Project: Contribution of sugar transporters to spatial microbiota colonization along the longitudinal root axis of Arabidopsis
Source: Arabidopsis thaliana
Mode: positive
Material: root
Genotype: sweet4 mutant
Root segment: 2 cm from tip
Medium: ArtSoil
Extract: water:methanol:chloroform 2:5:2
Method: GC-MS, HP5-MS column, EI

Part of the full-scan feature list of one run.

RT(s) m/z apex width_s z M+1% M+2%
811 305.1 8.1e3 2 - - -
811 511.3 6.0e3 2 1 52 -
811 306.1 5.5e3 2 - - -
811 277.1 5.1e3 2 - - -
811 191.1 1.1e4 3 1 21 -
811 393.2 7.9e3 2 - - -
811 322.1 5.0e3 2 1 32 15
811 379.1 2.7e3 2 1 40 -
811 513.2 1.8e3 2 1 36 -
811 421.1 3.4e3 2 1 38 -
811 266.0 1.9e3 2 - - -
811 201.0 1.5e3 3 - - -
812 328.0 3.6e3 1 - - -
812 314.0 3.2e3 2 - - -
812 285.0 2.3e3 3 1 27 -
812 225.0 2.1e3 3 - - -
812 298.1 1.7e3 1 - - -
812 315.1 1.2e4 1 1 30 -
812 445.2 9.7e3 1 1 36 19
812 370.1 8.7e3 1 1 26 19
812 256.0 5.1e3 2 - - -
812 387.1 4.9e3 2 1 32 -
812 373.1 3.1e3 1 1 30 21
812 389.1 2.2e3 2 1 40 -
812 241.0 3.0e3 4 - - -
813 88.0 2.0e3 2 - - -
813 124.0 1.7e3 2 - - -
813 327.0 1.5e3 5 - - -
813 101.0 1.6e4 3 - - -
813 134.0 9.7e3 3 - - -
813 61.0 7.3e3 2 1 10 12
813 202.1 7.3e3 2 - - -
813 141.1 5.9e3 2 - - -
813 200.1 5.6e3 2 - - -
813 70.0 5.1e3 2 - - -
813 118.0 4.5e3 2 - - -
813 87.0 4.1e3 3 - - -
813 161.0 2.9e3 2 - - -
813 168.0 2.5e3 2 - - -
813 201.1 2.4e3 2 - - -
813 226.1 2.2e3 3 - - -
813 68.0 1.9e3 2 - - -
813 92.9 1.5e3 3 - - -
814 83.1 1.6e4 2 - - -
814 258.1 1.5e4 2 - - -
814 140.0 1.4e4 2 - - -
814 112.1 1.2e4 2 - - -
814 144.1 1.2e4 2 - - -
814 84.0 1.2e4 2 - - -
814 172.1 1.2e4 2 - - -
814 291.1 1.1e4 2 - - -
814 211.0 9.2e3 3 - - -
814 102.0 8.0e3 2 - - -
814 174.0 7.6e3 2 - - -
814 345.2 7.3e3 2 - - -
814 98.0 7.2e3 2 - - -
814 183.1 6.3e3 2 - - -
814 167.0 6.3e3 2 - - -
814 213.1 6.2e3 2 - - -
814 214.0 5.5e3 2 - - -
814 190.1 5.5e3 2 - - -
814 153.0 5.1e3 2 - - -
814 119.0 4.8e3 3 - - -
814 329.1 4.5e3 2 - - -
814 160.0 4.0e3 2 - - -
814 90.0 3.9e3 2 - - -
814 212.1 3.9e3 2 - - -
814 162.0 3.5e3 2 - - -
814 184.0 2.9e3 3 - - -
814 222.0 2.9e3 2 - - -
814 187.0 2.9e3 2 - - -
814 97.0 2.8e3 8 - - -
814 176.0 2.6e3 2 - - -
814 82.1 2.4e3 2 - - -
814 91.0 2.2e3 4 - - -
814 276.1 2.0e3 2 - - -
814 110.0 2.0e3 2 - - -
814 111.0 1.9e3 3 - - -
814 94.0 1.8e3 2 - - -
814 223.0 1.8e3 2 - - -
814 113.0 1.3e4 2 - - -
814 243.1 1.3e4 3 - - -
814 231.1 1.3e4 2 - - -
814 173.1 1.2e4 2 - - -
814 86.0 7.1e3 2 - - -
814 85.1 5.8e3 3 - - -
814 135.0 5.1e3 3 - - -
814 99.0 4.7e3 3 - - -
814 346.1 4.5e3 3 - - -
814 89.0 4.1e3 5 - - -
814 175.0 3.9e3 6 - - -
814 239.0 3.2e3 2 - - -
814 240.0 3.0e3 2 - - -
814 304.1 2.7e3 2 - - -
814 185.0 2.6e3 2 - - -
814 182.0 2.2e3 2 - - -
814 343.1 2.0e3 3 - - -
814 125.0 1.9e3 2 - - -
814 165.9 1.8e3 2 - - -
814 96.0 1.8e3 6 - - -
814 143.0 8.0e3 2 - - -
814 317.1 4.8e3 2 - - -
814 255.0 4.0e3 3 - - -
814 163.0 3.8e3 3 - - -
814 215.0 3.8e3 2 - - -
814 186.0 3.0e3 2 - - -
814 81.0 2.3e3 3 - - -
814 330.1 2.2e3 2 - - -
814 331.1 5.3e3 5 - - -
814 170.0 2.3e3 3 - - -
814 242.0 2.2e3 2 - - -
814 120.9 1.9e3 2 - - -
814 318.1 3.4e3 2 - - -
814 271.1 2.6e3 3 - - -
814 177.0 2.2e3 3 - - -
814 435.1 1.8e3 1 1 35 28
815 169.0 7.0e3 2 - - -
815 332.1 1.9e3 3 - - -
815 253.0 5.9e3 3 1 29 -
816 309.1 1.5e3 4 1 27 -
817 307.1 7.5e3 2 1 27 -
817 277.1 4.7e3 2 - - -
817 421.2 1.6e3 2 - - -
817 333.1 7.5e3 2 1 31 16
818 278.1 1.7e3 2 - - -
818 161.0 1.7e3 2 - - -
821 152.0 2.5e3 4 - - -
821 248.0 2.1e3 2 - - -
821 317.1 6.0e3 2 1 30 21
821 295.1 1.6e4 2 1 28 11
821 221.1 5.5e3 2 1 24 -
821 201.1 4.9e3 2 - - -
821 251.0 2.9e3 2 - - -
821 247.1 8.3e3 2 - - -
821 257.1 5.4e3 3 1 28 27
821 220.0 2.9e3 2 - - -
821 140.0 1.9e3 2 - - -
822 188.0 4.3e3 3 - - -
822 97.0 2.3e3 4 - - -
825 333.1 7.9e3 2 1 32 16
825 219.1 3.7e3 3 - - -
825 421.2 2.1e3 2 1 36 -
825 307.1 1.0e4 2 1 29 15
825 205.1 9.5e3 2 1 24 -
825 305.1 8.9e3 2 1 32 -
825 204.1 6.5e3 2 - - -
825 277.1 6.1e3 2 - - -
825 276.0 3.2e3 2 - - -
825 278.1 2.2e3 2 - - -
825 189.0 7.8e3 2 - - -
825 331.1 3.5e3 2 - - -
825 319.1 1.5e3 2 - - -
826 246.0 2.1e3 2 - - -
830 228.1 1.6e3 2 - - -
830 200.0 1.6e3 2 - - -
831 128.1 1.6e4 2 - - -
831 172.1 3.8e3 2 - - -
831 346.1 2.7e3 2 1 31 -
831 451.2 2.0e3 2 1 43 -
831 154.0 1.9e3 2 - - -
831 68.0 1.7e3 2 - - -
831 216.0 1.6e3 2 - - -
831 244.1 1.4e4 2 1 28 14
831 258.1 7.0e3 2 - - -
831 129.0 4.4e3 2 - - -
831 218.1 3.9e3 2 - - -
831 156.0 3.3e3 3 - - -
831 186.0 2.5e3 2 - - -
831 82.0 2.4e3 2 - - -
831 219.1 2.4e3 2 - - -
831 115.0 3.8e3 3 - - -
831 259.1 2.3e3 2 - - -
831 392.1 2.0e3 4 1 35 -
832 255.0 1.8e3 3 - - -
833 221.0 4.4e3 2 - - -
833 355.0 4.3e3 2 1 36 -
833 429.1 6.9e3 2 1 41 -
833 341.0 3.2e3 2 - - -
833 281.0 2.7e3 3 - - -
833 431.1 2.3e3 2 1 32 13
835 118.0 2.0e3 3 - - -
835 246.1 7.3e3 2 1 24 14
835 299.0 5.4e3 2 1 28 -
835 143.0 2.6e3 2 - - -
835 255.0 2.5e3 2 - - -
835 387.1 2.2e3 2 1 39 -
835 360.1 2.1e3 1 - - -
835 210.9 1.9e3 2 - - -
835 271.1 1.7e3 2 - - -
835 203.0 1.6e3 2 - - -
835 231.0 1.6e3 2 - - -
836 270.1 5.4e3 1 - - -
836 357.1 4.7e3 2 1 27 15
836 305.1 4.4e3 1 1 34 22
836 227.0 3.4e3 2 1 23 -
836 230.1 2.9e3 2 - - -
836 315.0 2.5e3 2 1 29 -
836 318.1 1.9e3 2 - - -
838 199.1 4.7e3 3 - - -
838 174.1 2.4e3 2 - - -
